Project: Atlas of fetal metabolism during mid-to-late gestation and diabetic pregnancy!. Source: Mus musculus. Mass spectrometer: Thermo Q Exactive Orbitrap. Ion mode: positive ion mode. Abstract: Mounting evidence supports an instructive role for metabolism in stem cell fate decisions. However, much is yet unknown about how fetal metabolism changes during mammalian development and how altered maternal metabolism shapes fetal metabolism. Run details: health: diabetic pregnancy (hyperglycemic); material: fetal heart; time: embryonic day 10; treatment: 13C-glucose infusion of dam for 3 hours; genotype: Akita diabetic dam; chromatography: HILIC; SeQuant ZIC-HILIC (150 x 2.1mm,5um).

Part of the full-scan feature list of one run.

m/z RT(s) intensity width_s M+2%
126.0791 84 2.9e5 11 -
401.2583 84 2.7e5 11 -
484.7871 87 3.9e5 11 -
725.4658 87 3.1e5 11 -
504.2727 87 2.5e5 11 -
732.5453 90 3.8e5 14 -
699.4048 90 3.1e5 11 -
572.4355 92 3.8e5 11 -
330.2993 92 3.7e5 16 -
512.4145 92 3.7e5 14 -
352.3047 92 3.7e5 16 -
430.2425 92 3.6e5 16 -
149.0954 92 3.3e5 44 -
561.3627 92 3.3e5 16 -
308.2936 95 3.7e5 16 -
331.2469 95 3.7e5 19 -
326.3043 95 3.0e5 16 -
81.0694 95 3.0e5 14 -
730.5319 95 2.9e5 14 -
308.2058 98 3.8e5 16 -
344.2421 98 3.7e5 19 -
315.2520 98 3.4e5 11 -
281.1011 100 3.7e5 30 -
258.2057 100 3.3e5 19 -
283.1897 100 3.0e5 19 -
303.2158 100 2.9e5 11 -
308.2415 103 3.8e5 14 -
307.2371 103 3.7e5 16 -
197.1532 103 3.6e5 22 -
271.1893 103 3.3e5 24 -
290.2107 103 3.0e5 19 -
367.2677 103 2.9e5 14 -
278.1958 103 2.9e5 14 -
774.5781 106 3.7e5 14 -
227.1636 106 3.5e5 16 -
189.1118 106 3.4e5 50 -
248.1638 106 3.0e5 11 -
260.1486 106 3.0e5 28 -
127.1116 109 3.2e5 22 -
242.5090 109 2.9e5 19 -
